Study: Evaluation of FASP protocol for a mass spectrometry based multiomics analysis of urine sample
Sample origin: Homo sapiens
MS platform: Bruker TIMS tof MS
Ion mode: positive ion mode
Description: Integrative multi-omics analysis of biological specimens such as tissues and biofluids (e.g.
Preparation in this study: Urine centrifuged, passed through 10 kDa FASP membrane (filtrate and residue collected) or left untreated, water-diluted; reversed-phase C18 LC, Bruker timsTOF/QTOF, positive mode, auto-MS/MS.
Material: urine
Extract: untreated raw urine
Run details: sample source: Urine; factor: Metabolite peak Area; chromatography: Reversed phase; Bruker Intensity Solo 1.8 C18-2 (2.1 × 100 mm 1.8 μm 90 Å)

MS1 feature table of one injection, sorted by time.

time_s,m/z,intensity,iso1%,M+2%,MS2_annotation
283,217.115,2.4e4,12,2,
285,307.118,1.4e4,22,6,C14H19N4O2S+
285,233.110,1.1e4,14,-,C9H17N2O5+
286,320.166,1.6e4,15,-,
286,230.135,1.5e4,13,-,C11H20NO4+
287,254.157,1.0e5,14,1,
287,330.055,4.3e4,13,3,
288,257.109,1.1e5,17,2,
288,183.048,7.0e4,7,-,C6H7N4O3+
288,290.130,5.4e4,13,-,C11H20N3O6+
289,269.146,1.7e4,17,-,
289,410.161,1.3e4,18,-,
289,508.124,9.9e3,27,-,
290,326.082,1.6e5,19,3,C14H16NO8+
290,215.099,2.4e4,13,5,
290,232.126,2.1e4,11,-,
290,375.109,1.6e4,17,5,
290,84.080,1.4e4,9,-,C5H10N+
290,288.140,1.3e4,14,-,
292,174.146,2.5e4,12,-,
292,454.175,1.5e4,20,-,
293,314.166,7.0e4,19,3,C14H24N3O5+
293,245.146,1.7e4,19,-,
294,182.064,4.5e4,10,-,
294,173.162,1.8e4,12,-,C9H21N2O+
295,271.088,1.1e5,17,3,C11H15N2O6+
295,139.048,6.4e4,8,-,C6H7N2O2+
295,122.022,9.8e3,8,-,
296,359.078,1.0e4,16,-,
297,276.140,4.1e4,16,4,
297,124.049,2.5e4,8,-,C5H6N3O+
298,167.054,1.7e5,8,1,C6H7N4O2+
298,333.100,1.8e4,19,-,C12H13N8O4+
298,384.182,1.8e4,18,3,
298,349.095,1.4e4,19,-,
298,223.102,1.1e4,13,-,
300,365.090,1.1e4,-,-,
300,183.048,1.0e5,7,1,
301,153.038,2.1e4,-,-,
301,285.079,1.5e4,19,-,
302,247.125,8.7e4,12,2,C10H19N2O5+
302,118.084,1.2e4,-,-,C5H12NO2+
302,72.080,1.1e4,-,-,
303,326.141,7.5e4,16,3,
303,194.101,5.8e4,10,-,
304,166.070,1.2e5,7,-,
304,298.110,7.1e4,13,2,
304,256.114,4.7e4,14,2,
304,217.115,1.3e4,12,-,
306,367.144,2.9e5,23,4,
306,167.054,6.0e4,8,-,
306,687.175,1.8e4,29,8,
306,521.129,1.8e4,22,4,
306,247.104,1.5e4,14,-,
306,498.177,1.4e4,24,6,
307,413.117,1.4e5,19,5,C15H21N6O6S+
307,203.079,1.0e4,15,-,
307,166.084,3.6e4,10,-,
307,120.079,3.5e4,10,-,C8H10N+
307,197.064,1.5e4,10,-,
307,136.059,9.6e3,-,-,
308,241.089,1.5e4,11,-,
308,338.082,1.9e4,20,-,
308,224.063,1.6e4,11,-,
309,250.090,3.2e4,-,-,
309,297.103,2.5e4,-,-,
309,152.055,1.2e4,9,-,
310,151.059,1.0e5,-,-,
310,283.099,5.9e4,15,2,C11H15N4O5+
311,166.070,6.9e4,-,-,
311,199.105,1.9e4,11,-,C9H15N2O3+
311,295.081,1.6e4,16,9,
311,565.192,1.2e4,31,9,C22H29N8O10+
311,626.274,1.1e4,75,-,
311,283.161,1.1e4,19,-,
312,288.119,1.7e4,18,-,
312,110.033,1.3e4,6,-,C4H4N3O+
312,269.055,1.2e4,14,5,
313,167.054,6.8e4,7,-,C6H7N4O2+
313,316.091,1.2e4,23,7,
314,245.092,1.3e4,15,-,
314,533.231,1.3e4,23,7,
314,181.094,1.2e4,13,-,
315,290.155,1.4e5,17,3,
315,211.068,5.3e4,10,4,C9H11N2O4+
315,396.144,1.7e4,20,-,
316,372.171,1.1e5,21,3,
316,196.141,2.5e4,11,-,
316,220.114,1.1e4,10,-,
316,297.103,2.1e4,-,-,
318,354.124,2.0e4,17,-,
318,325.048,1.0e4,15,-,
318,303.066,2.1e4,20,6,
318,127.037,1.6e4,10,-,
320,154.059,4.2e4,7,-,
320,286.099,2.6e4,13,3,
320,318.186,9.8e3,16,-,C15H28NO6+
321,232.151,5.6e5,14,2,
321,60.080,2.2e4,4,-,
321,85.027,6.3e4,4,-,
321,173.078,4.0e4,-,-,C8H13O4+
322,353.079,1.3e4,19,-,
322,137.057,1.2e4,12,-,
323,302.155,6.9e4,17,-,C14H24NO6+
323,486.248,1.3e4,28,5,
323,338.082,1.2e4,30,-,
323,297.140,1.1e4,14,6,
323,340.097,4.7e4,18,3,
324,386.186,9.8e3,24,-,
325,251.074,1.5e4,13,-,
326,137.043,1.3e4,7,-,
327,279.130,4.3e4,21,-,
327,227.099,4.2e4,14,-,
327,418.166,1.4e4,25,4,
327,70.064,1.1e4,-,-,
329,180.085,2.6e5,8,-,
329,312.125,1.7e5,18,2,
329,248.091,5.0e4,10,5,
329,197.064,3.4e4,11,-,C7H9N4O3+
329,231.065,3.1e4,11,5,
330,220.115,2.6e4,13,-,C9H18NO5+
331,384.109,1.6e5,20,3,C14H17N5O8 [M+H]+
331,252.069,2.0e4,12,-,
331,327.064,1.1e4,17,-,
332,328.182,9.3e4,21,3,
332,357.099,4.4e4,16,3,
333,302.192,1.2e4,14,-,
334,327.150,2.3e4,20,-,
334,256.075,1.3e4,12,-,
334,185.100,1.2e4,7,-,
335,296.131,1.5e4,21,6,
335,181.069,1.6e5,8,2,C7H9N4O2+
335,138.064,1.1e4,-,-,C6H8N3O+
337,192.024,3.1e4,10,-,
337,253.114,2.5e4,15,-,
337,271.125,1.4e4,-,-,
337,264.082,1.2e4,14,5,
337,95.011,1.2e4,-,-,
337,368.224,1.1e4,18,-,
338,274.114,4.6e4,19,2,
338,148.110,3.1e4,14,-,
338,303.090,2.9e4,14,-,C13H16N2NaO5+
338,213.120,2.7e4,12,-,
338,170.042,2.6e4,-,-,
338,219.109,1.1e4,-,-,
338,229.151,1.0e4,16,-,
338,281.109,8.0e4,19,4,C13H17N2O5+
338,255.130,5.2e4,14,-,
338,237.120,4.6e4,14,3,
338,175.120,4.5e4,12,-,C11H15N2+
338,130.048,2.4e4,9,-,
339,276.176,3.9e4,12,2,
342,247.125,9.1e4,14,3,C10H19N2O5+
342,207.107,5.2e4,11,-,
342,201.120,2.5e4,12,-,
342,362.150,9.7e3,16,6,
343,185.126,5.3e4,12,-,
343,126.089,3.0e4,10,-,C7H12NO+
343,70.064,1.8e4,5,-,
343,279.682,3.0e4,31,-,
343,209.124,1.1e4,12,-,
344,129.052,4.3e4,10,-,
345,296.145,1.0e5,18,-,C15H22NO5+
345,305.082,3.0e4,16,4,
345,327.064,2.4e4,15,3,
345,875.348,2.2e4,45,13,
345,274.088,1.6e4,12,-,
345,292.098,1.4e4,15,-,
345,422.207,1.3e4,22,-,
345,584.257,1.0e4,32,-,
345,304.171,5.8e4,16,3,C14H26NO6+
346,290.155,1.6e4,16,-,
347,314.155,1.4e4,15,-,
347,331.218,1.1e4,19,-,
348,197.064,9.2e4,10,2,C7H9N4O3+
348,256.126,1.6e4,14,-,
348,298.092,1.5e4,16,6,
349,276.176,1.2e4,15,-,
349,140.043,1.0e4,-,-,C5H6N3O2+
349,302.192,1.0e4,18,-,
349,180.099,1.0e4,15,-,
349,393.217,2.0e4,22,4,
349,356.128,1.2e4,23,6,
350,196.057,2.3e4,-,-,
350,121.026,1.2e4,-,-,
350,254.098,1.0e4,-,-,
350,292.150,1.0e4,21,-,
350,324.187,1.3e4,21,-,
352,281.145,1.4e4,18,-,
353,304.146,5.4e4,14,2,C12H22N3O6+
353,338.082,3.9e4,18,-,
353,286.135,1.1e4,17,-,
354,201.120,1.8e4,15,-,
354,247.125,7.0e4,14,3,C10H19N2O5+
354,132.100,1.2e4,10,-,
354,229.115,9.8e3,16,-,
355,261.141,5.1e4,15,7,
355,296.145,3.5e4,19,-,C15H22NO5+
355,316.171,2.8e4,17,-,
356,146.058,5.9e4,10,-,C9H8NO+
